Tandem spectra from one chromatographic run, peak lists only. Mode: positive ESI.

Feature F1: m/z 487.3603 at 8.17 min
95.0877 <11>
114.0679 <8>
123.0441 <7>
164.9879 <8>
165.1105 <9>
227.1858 <11>
228.9028 <8>
265.1218 <7>
282.1393 <7>
321.2444 <8>
339.2949 <7>
365.1470 <8>
385.1817 <8>
388.9831 <8>
425.7113 <8>
426.0436 <8>
485.3401 <11>
487.3571 <100>

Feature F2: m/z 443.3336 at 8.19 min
123.0463 <11>
147.0513 <7>
155.9787 <10>
163.1115 <8>
164.9262 <7>
180.9117 <7>
183.0408 <7>
189.0872 <8>
200.9812 <7>
237.1347 <7>
291.1924 <7>
305.2451 <7>
312.1357 <8>
325.0141 <9>
331.2072 <8>
344.2186 <9>
425.4037 <6>
443.3349 <100>

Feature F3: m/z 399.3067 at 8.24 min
83.0864 <8>
89.0569 <8>
97.0627 <11>
105.1174 <11>
117.9773 <11>
121.0281 <8>
129.0694 <8>
129.1032 <8>
137.0339 <9>
155.0688 <8>
157.0828 <9>
241.0966 <10>
285.8876 <10>
296.2940 <9>
318.8224 <11>
319.1881 <8>
354.1880 <9>
399.3061 <100>

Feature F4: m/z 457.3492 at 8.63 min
110.1073 <11>
133.0379 <11>
158.9444 <12>
165.0695 <12>
189.1663 <11>
207.1284 <11>
223.1588 <14>
241.1677 <12>
283.2554 <11>
315.1913 <11>
320.9699 <12>
326.7687 <12>
334.8091 <13>
336.2108 <15>
339.2942 <12>
343.2224 <15>
455.3500 <15>
457.3507 <100>

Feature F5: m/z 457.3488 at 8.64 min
95.0833 <12>
111.0857 <13>
133.9819 <8>
151.0970 <10>
167.8418 <10>
173.0711 <9>
197.0775 <13>
203.0634 <12>
234.0744 <10>
277.2126 <9>
319.2593 <9>
326.7688 <9>
331.1384 <8>
343.2418 <11>
367.2504 <8>
455.2738 <10>
455.3163 <9>
457.3477 <100>

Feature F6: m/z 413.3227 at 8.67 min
93.0725 <12>
127.0339 <13>
149.0929 <12>
179.0690 <15>
200.9756 <12>
203.1797 <14>
279.0328 <13>
281.0986 <12>
282.1230 <13>
296.1421 <12>
299.2735 <12>
301.2265 <14>
314.1620 <14>
353.3435 <11>
367.3993 <14>
371.1619 <13>
411.4816 <12>
413.3225 <100>

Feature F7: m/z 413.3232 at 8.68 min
91.0527 <9>
107.0893 <10>
115.0828 <11>
119.0811 <9>
136.0793 <11>
153.1442 <9>
163.1140 <9>
223.1590 <10>
285.1388 <9>
285.1892 <9>
293.1733 <9>
296.1522 <9>
326.3127 <9>
347.6643 <10>
383.3035 <10>
385.1387 <9>
411.2636 <9>
413.3208 <100>

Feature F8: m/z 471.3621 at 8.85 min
82.9470 <11>
103.0389 <12>
121.1004 <13>
125.0609 <18>
142.9511 <21>
164.9189 <13>
166.9211 <12>
183.9536 <11>
196.1104 <11>
200.8627 <12>
270.0674 <11>
293.2617 <14>
307.1093 <11>
353.0406 <14>
371.1615 <11>
372.1512 <13>
454.9727 <11>
471.3633 <100>

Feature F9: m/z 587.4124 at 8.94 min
219.0739 <11>
239.2268 <12>
242.9398 <12>
245.0543 <14>
253.0250 <12>
254.8178 <13>
291.1889 <12>
312.7012 <11>
314.2779 <12>
321.2406 <11>
335.1219 <12>
346.2386 <12>
398.7465 <13>
467.1971 <12>
507.3021 <12>
567.3126 <12>
585.5046 <12>
587.4141 <100>

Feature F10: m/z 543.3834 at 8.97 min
124.9986 <11>
166.0950 <10>
183.8321 <13>
206.1367 <11>
230.0980 <9>
237.0365 <9>
242.2801 <13>
247.0528 <10>
249.1851 <9>
256.2730 <13>
265.1052 <10>
285.0613 <10>
321.2368 <13>
333.2720 <11>
335.1690 <12>
412.2594 <12>
473.3523 <11>
543.3818 <100>

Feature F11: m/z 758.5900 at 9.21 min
87.1038 <11>
133.0855 <24>
143.1295 <11>
180.9759 <10>
184.0743 <100>
184.1180 <10>
192.1169 <12>
245.1354 <11>
259.0558 <10>
270.9863 <12>
360.2181 <10>
387.0566 <10>
399.2868 <11>
421.9504 <12>
439.7285 <11>
562.0604 <11>
597.4553 <11>
614.1635 <10>

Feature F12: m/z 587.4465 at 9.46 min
90.1085 <10>
121.1003 <11>
177.1613 <11>
179.0634 <11>
183.0621 <12>
223.0953 <11>
261.1424 <11>
273.1171 <13>
281.2082 <11>
295.1709 <12>
311.1843 <12>
312.9225 <10>
365.2263 <12>
465.3039 <11>
539.5233 <10>
548.5831 <12>
585.3455 <11>
587.4385 <100>

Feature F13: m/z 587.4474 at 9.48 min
124.0891 <19>
127.0606 <12>
184.8875 <14>
185.0794 <10>
225.1498 <12>
261.2324 <15>
293.1969 <12>
306.2145 <11>
317.2449 <10>
327.2970 <11>
384.7679 <9>
452.1403 <9>
454.2138 <9>
461.3888 <10>
534.7368 <10>
545.1108 <10>
583.8989 <13>
587.4464 <100>

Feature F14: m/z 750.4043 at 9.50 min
81.0712 <11>
166.0924 <13>
168.0734 <13>
184.0721 <12>
186.0106 <13>
297.1787 <12>
424.1573 <12>
438.3156 <12>
537.3896 <46>
538.3931 <21>
672.4760 <13>
693.3760 <14>
700.5579 <13>
709.3796 <100>
710.0869 <12>
710.3770 <84>
711.3783 <85>
712.3768 <18>

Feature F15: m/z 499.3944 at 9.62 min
97.1018 <10>
104.1089 <9>
121.0149 <10>
124.0867 <10>
132.0993 <9>
139.0820 <10>
155.1107 <12>
277.2585 <9>
291.1986 <9>
294.1401 <11>
311.0297 <10>
349.2257 <10>
361.3009 <9>
382.2993 <10>
388.3630 <10>
404.2584 <10>
442.3157 <10>
499.3958 <100>

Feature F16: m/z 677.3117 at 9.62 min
165.0616 <8>
167.0133 <10>
229.1219 <11>
251.0113 <9>
274.1394 <10>
276.7490 <8>
301.1256 <9>
348.2086 <8>
354.2511 <8>
383.1354 <8>
436.0172 <9>
517.9723 <9>
537.3912 <100>
538.3989 <29>
539.3995 <18>
617.3140 <9>
674.5550 <8>
675.4308 <13>

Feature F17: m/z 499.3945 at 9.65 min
82.8945 <7>
100.1200 <10>
118.1220 <8>
120.0809 <9>
149.1315 <7>
156.1425 <8>
157.1003 <7>
283.2621 <7>
335.3039 <8>
342.2186 <6>
361.3052 <7>
364.1559 <7>
401.3745 <6>
415.3490 <8>
437.3554 <8>
458.3581 <8>
497.3448 <7>
499.3918 <100>

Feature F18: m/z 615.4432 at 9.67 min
87.0435 <5>
89.0081 <6>
122.0625 <8>
133.0906 <6>
187.1568 <8>
279.1620 <6>
291.0769 <6>
327.1964 <6>
333.1973 <5>
335.1219 <7>
339.2539 <5>
397.3901 <6>
485.8945 <7>
496.3081 <7>
514.7435 <8>
567.8383 <6>
577.3416 <6>
615.4441 <100>

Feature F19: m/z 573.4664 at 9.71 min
87.9814 <12>
89.0605 <12>
90.0688 <17>
107.9052 <12>
133.0882 <12>
161.0966 <12>
165.0871 <10>
194.0998 <10>
303.2369 <10>
319.2410 <10>
364.3717 <13>
417.2425 <10>
459.4178 <12>
461.2346 <11>
517.2487 <9>
525.4366 <9>
571.3196 <10>
571.4155 <100>

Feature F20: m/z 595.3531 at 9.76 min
82.9469 <17>
106.0713 <11>
181.0720 <11>
197.1304 <13>
206.1939 <11>
227.1286 <11>
251.0620 <15>
321.2476 <14>
375.2511 <11>
411.1544 <11>
448.2937 <11>
537.3972 <100>
538.3926 <28>
539.4027 <12>
541.1314 <13>
547.4199 <11>
581.4566 <12>
593.3176 <12>

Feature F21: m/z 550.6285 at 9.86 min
117.0939 <12>
181.0830 <10>
184.1021 <13>
255.1261 <10>
267.1292 <11>
291.1553 <11>
304.1939 <10>
313.1825 <11>
489.1826 <11>
489.4288 <10>
489.5343 <10>
501.3967 <10>
501.4352 <12>
513.3560 <12>
517.4988 <12>
547.4075 <13>
548.4332 <15>
550.6267 <100>

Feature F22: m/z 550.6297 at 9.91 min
97.0999 <12>
125.0942 <17>
135.1209 <18>
137.0641 <15>
179.0661 <12>
247.1653 <13>
279.1253 <16>
292.2310 <13>
301.0914 <16>
307.1579 <12>
343.2084 <13>
370.2198 <13>
419.2796 <12>
464.8324 <12>
496.1883 <13>
547.3918 <12>
547.4477 <12>
550.6229 <100>

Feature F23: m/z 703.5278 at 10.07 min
109.1042 <12>
154.8535 <16>
167.1031 <12>
179.0502 <12>
184.0729 <100>
198.8646 <15>
225.0752 <14>
301.0777 <12>
317.1670 <14>
337.2321 <12>
338.1198 <12>
354.1506 <15>
358.9814 <14>
391.2835 <11>
464.1342 <12>
701.4167 <12>
701.5330 <12>
703.5336 <70>

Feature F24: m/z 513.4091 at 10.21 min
95.0872 <7>
123.0837 <7>
134.0740 <7>
172.9691 <8>
207.0112 <8>
209.0784 <6>
241.0381 <7>
256.2765 <7>
264.2000 <7>
277.1233 <7>
301.1385 <8>
311.2898 <7>
426.8110 <8>
475.3660 <7>
486.4030 <7>
511.3442 <13>
511.3741 <8>
513.4120 <100>

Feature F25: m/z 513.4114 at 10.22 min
51.9240 <5>
105.0746 <6>
109.1034 <6>
130.1601 <8>
172.0161 <7>
181.0853 <7>
205.0537 <5>
233.1505 <6>
253.0944 <5>
256.2594 <8>
295.1014 <6>
347.2563 <5>
371.1619 <6>
409.3023 <6>
436.2584 <5>
457.3328 <6>
470.3687 <5>
513.4117 <100>

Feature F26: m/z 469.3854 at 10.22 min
111.1316 <10>
123.1189 <10>
195.1249 <12>
213.0142 <11>
239.1621 <14>
254.2379 <11>
273.0973 <11>
289.2922 <12>
290.1471 <10>
317.2412 <11>
319.2910 <11>
355.1387 <12>
390.3874 <13>
413.2979 <10>
422.2439 <11>
435.2621 <13>
466.5240 <11>
469.3838 <100>

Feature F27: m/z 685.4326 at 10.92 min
87.0461 <8>
124.0913 <8>
145.0896 <9>
148.9834 <8>
171.0944 <9>
243.0604 <8>
288.1539 <8>
301.2742 <8>
319.1311 <9>
467.3170 <9>
491.3427 <8>
536.2960 <8>
571.5054 <8>
576.4630 <8>
683.4329 <10>
683.6057 <10>
683.8857 <9>
685.4316 <100>

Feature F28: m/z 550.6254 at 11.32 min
107.9670 <22>
111.1167 <13>
142.9649 <11>
161.8643 <11>
164.1229 <11>
167.1493 <11>
195.0995 <14>
221.2352 <14>
254.2875 <15>
293.1689 <12>
296.2983 <12>
319.0453 <11>
352.2258 <11>
511.3264 <11>
515.4052 <11>
547.4318 <12>
548.4422 <12>
550.6232 <100>

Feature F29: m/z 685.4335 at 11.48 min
89.0645 <13>
122.0341 <12>
123.0419 <17>
127.1459 <13>
221.1398 <11>
242.9400 <12>
245.0732 <11>
282.2830 <14>
287.1620 <12>
289.1710 <13>
343.0690 <12>
386.8729 <12>
387.1936 <13>
483.1996 <13>
485.4087 <12>
596.2513 <13>
657.1683 <11>
685.4327 <100>

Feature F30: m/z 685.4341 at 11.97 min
96.0337 <15>
163.0305 <11>
175.1304 <11>
194.1698 <11>
210.8936 <10>
221.1506 <13>
262.1110 <10>
270.9736 <11>
279.0830 <11>
295.1547 <10>
331.1644 <11>
332.1962 <12>
353.1310 <12>
363.2773 <12>
540.3656 <11>
582.4700 <11>
683.1603 <11>
685.4362 <100>

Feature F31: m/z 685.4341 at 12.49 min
133.0915 <17>
206.8913 <14>
225.0379 <17>
263.1802 <14>
299.0585 <14>
337.1377 <15>
355.0683 <47>
356.0670 <21>
357.0600 <28>
357.2253 <14>
359.0263 <31>
360.0310 <18>
361.0284 <21>
414.9243 <14>
429.0857 <20>
430.1013 <14>
431.0911 <18>
685.4349 <100>

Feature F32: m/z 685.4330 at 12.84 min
109.1064 <12>
140.0782 <13>
175.9572 <13>
219.0301 <13>
259.1167 <15>
267.1324 <15>
315.1897 <13>
323.1928 <14>
343.2201 <11>
346.9755 <12>
358.1576 <12>
388.0978 <12>
427.1729 <13>
439.2329 <11>
552.3291 <12>
583.4629 <13>
683.3406 <12>
685.4316 <100>

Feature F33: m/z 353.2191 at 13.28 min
90.9749 <9>
97.0668 <10>
107.0600 <16>
121.0764 <8>
124.0900 <26>
128.9588 <7>
148.0123 <10>
148.0873 <100>
171.0972 <8>
172.0839 <11>
214.1271 <10>
223.1026 <8>
230.1396 <99>
231.1407 <13>
254.1350 <11>
311.1286 <8>
324.3158 <8>
351.3472 <8>

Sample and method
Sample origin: Mus musculus
MS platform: maXis
Health: healthy
Method: extraction ethanol-water (9:1); C18 positive ESI
Sex: female
Genotype: germ free
Extract: ethanol-water (9:1)
Dataset: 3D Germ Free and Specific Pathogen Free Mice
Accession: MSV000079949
